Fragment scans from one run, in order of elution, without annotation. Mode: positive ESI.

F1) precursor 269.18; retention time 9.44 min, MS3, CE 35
- tall [>50%]: 213.050
- medium [15-50%]: 212.086
- short [<15%]: 253.115

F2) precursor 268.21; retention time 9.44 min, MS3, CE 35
- tall [>50%]: 212.024
- medium [15-50%]: 213.113
- short [<15%]: 197.109

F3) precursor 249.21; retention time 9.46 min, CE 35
- tall [>50%]: 172.983
- medium [15-50%]: 114.863	230.974
- short [<15%]: 101.090	132.869	191.086	209.971	229.102	240.792

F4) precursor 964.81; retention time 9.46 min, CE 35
- tall [>50%]: 794.343
- medium [15-50%]: 508.277

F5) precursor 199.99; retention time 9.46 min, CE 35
- tall [>50%]: 158.925
- medium [15-50%]: 191.150
- short [<15%]: 111.858	132.076	156.172	176.783	181.105	182.108	185.160	188.156	193.859

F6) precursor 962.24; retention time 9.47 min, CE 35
- tall [>50%]: 433.506	926.275	945.029
- medium [15-50%]: 714.465	881.639

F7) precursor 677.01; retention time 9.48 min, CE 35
- tall [>50%]: 648.041
- short [<15%]: 407.802	486.435	537.395	620.089

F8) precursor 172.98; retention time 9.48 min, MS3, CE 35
- tall [>50%]: 114.770	116.962
- short [<15%]: 118.190

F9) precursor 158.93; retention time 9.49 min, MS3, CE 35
- tall [>50%]: 96.846
- medium [15-50%]: 114.848
- short [<15%]: 112.879	117.612

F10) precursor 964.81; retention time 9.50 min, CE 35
- tall [>50%]: 371.222	529.603
- medium [15-50%]: 635.444

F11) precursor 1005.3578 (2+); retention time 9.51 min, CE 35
- tall [>50%]: 1914.782
- medium [15-50%]: 1855.399	1990.382
- short [<15%]: 1796.124	1810.756	1842.699	1853.495	1875.151	1900.343	1909.441	1913.968	1918.131	1927.307	1934.028	1954.603	1955.295	1957.735	1958.508	1976.734	1981.613	1986.896	1995.555

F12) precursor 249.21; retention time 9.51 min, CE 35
- tall [>50%]: 173.003
- medium [15-50%]: 117.095	174.909	228.074
- short [<15%]: 169.152	220.779

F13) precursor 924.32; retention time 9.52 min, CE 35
- tall [>50%]: 551.438	753.297	834.294
- medium [15-50%]: 325.203	438.412	510.132	519.163	649.114	669.299	672.301	681.208	695.147	713.408	762.268	811.213	843.027	869.324	875.710	885.855	900.881	907.244
- short [<15%]: 898.150

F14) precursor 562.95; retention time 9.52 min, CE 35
- tall [>50%]: 391.918	517.388	524.690	526.001	553.387
- medium [15-50%]: 405.289	503.887	508.889	521.881	538.503	541.486	544.409	545.135
- short [<15%]: 427.266	487.993

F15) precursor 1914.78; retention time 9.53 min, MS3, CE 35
- tall [>50%]: 1885.199
- medium [15-50%]: 1670.788	1806.110	1850.996	1867.411
- short [<15%]: 1553.777	1638.071	1666.359	1690.136	1739.842	1752.095	1776.539	1825.915	1831.468	1839.776	1841.738	1843.425	1848.650	1855.688	1887.173	1900.998	1909.574

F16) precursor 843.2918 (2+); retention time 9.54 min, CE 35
- tall [>50%]: 519.300	600.346	875.274
- medium [15-50%]: 357.063	591.129	648.767	672.279	681.439	713.317	753.314	762.453	806.858	810.605	816.680	1037.318	1667.856
- short [<15%]: 241.103	438.138	551.325	763.511	857.429	1674.481

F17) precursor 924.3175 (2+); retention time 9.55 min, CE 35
- tall [>50%]: 1795.458	1838.283
- medium [15-50%]: 519.240	649.224	713.186	762.332	834.514	843.350	1775.155	1806.448	1824.347	1847.744
- short [<15%]: 267.366	325.075	438.332	487.037	672.314	753.302	1001.461	1037.273	1696.089	1753.443

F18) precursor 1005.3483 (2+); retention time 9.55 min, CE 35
- tall [>50%]: 1954.791
- medium [15-50%]: 1917.584	1983.261
- short [<15%]: 713.266	843.279	875.450	915.414	916.111	1199.439	1853.323	1876.693	1886.575	1900.396	1927.393	1931.352	1932.037	1947.120	1966.525	1975.342	1980.657	1982.141	1998.022

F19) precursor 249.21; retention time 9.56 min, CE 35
- tall [>50%]: 173.022
- medium [15-50%]: 114.920
- short [<15%]: 116.965	174.901	193.195	202.810	205.107	207.236	216.885	220.760	227.114	229.063	230.944	236.858

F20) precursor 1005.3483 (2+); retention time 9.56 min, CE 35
- tall [>50%]: 1920.415	1927.047	1939.343	1957.504	1960.203
- medium [15-50%]: 1878.768	1898.591	1902.292	1915.721	1919.351	1921.594	1932.222	1945.202	1987.282	1993.117
- short [<15%]: 519.219	681.102	857.624	1872.348	1913.492	1961.350	1984.305

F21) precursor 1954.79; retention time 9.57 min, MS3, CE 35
- tall [>50%]: 1873.776	1908.508	1910.175	1928.777
- medium [15-50%]: 1847.122
- short [<15%]: 994.836	1722.122	1838.272	1843.081	1843.811	1867.474	1870.469	1881.941	1886.087	1896.635	1900.317	1914.745	1920.875	1923.119	1936.487	1945.380	1953.198

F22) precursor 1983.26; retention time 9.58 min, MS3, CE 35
- tall [>50%]: 1777.688	1879.196	1911.554
- medium [15-50%]: 1847.086	1907.531	1961.979	1981.252
- short [<15%]: 1869.779	1872.009	1873.821	1894.657	1898.143	1899.583	1902.041	1918.127	1926.398	1931.292	1932.376	1950.960	1952.973	1959.306	1977.775

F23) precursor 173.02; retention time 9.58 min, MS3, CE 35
- tall [>50%]: 116.895
- medium [15-50%]: 114.805
- short [<15%]: 59.030	98.632

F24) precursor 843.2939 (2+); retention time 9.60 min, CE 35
- tall [>50%]: 486.923	713.287	762.342	875.388
- medium [15-50%]: 324.741	357.183	438.127	519.186	533.373	551.334	600.255	672.269	753.129	857.530
- short [<15%]: 305.158	591.257	649.080	677.445	745.163	761.738	1019.425	1037.587

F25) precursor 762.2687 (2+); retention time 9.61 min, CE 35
- tall [>50%]: 357.338	875.538
- medium [15-50%]: 332.903	353.171	519.088	551.280	681.337	713.279	1427.098
- short [<15%]: 219.013	1405.797

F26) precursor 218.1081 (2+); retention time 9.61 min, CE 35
- tall [>50%]: 209.563
- medium [15-50%]: 194.580
- short [<15%]: 182.548	195.202	200.254	227.093

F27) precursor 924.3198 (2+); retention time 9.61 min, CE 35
- tall [>50%]: 762.263	834.372	875.349
- medium [15-50%]: 438.346	486.846	519.184	600.142	681.327	713.320	753.334	843.294	906.846	1037.184	1181.561	1361.400	1820.588
- short [<15%]: 324.890	429.310	515.009	533.255	551.315	695.243

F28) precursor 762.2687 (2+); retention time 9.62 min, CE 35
- tall [>50%]: 438.113	600.362	672.505	681.445	713.412	875.311
- medium [15-50%]: 267.274	324.895	357.088	510.259	551.196	591.290	714.400	876.478	1037.493	1038.566
- short [<15%]: 486.699	515.286	519.233	551.822	857.505	1019.237

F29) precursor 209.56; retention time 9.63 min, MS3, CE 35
- tall [>50%]: 191.942	200.584
- medium [15-50%]: 164.134	180.025	186.656	194.451
- short [<15%]: 109.963	159.623	173.538	180.985	193.012

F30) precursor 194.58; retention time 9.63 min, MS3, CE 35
- tall [>50%]: 171.596
- medium [15-50%]: 110.018	185.761
- short [<15%]: 156.025	166.058	172.508	179.048	179.976

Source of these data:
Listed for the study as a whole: food metagenome, blank sample
MS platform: LTQ-FT (Thermo Fisher Scientific)
This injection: organism: food metagenome; food: Pork sausage Vienna
Title: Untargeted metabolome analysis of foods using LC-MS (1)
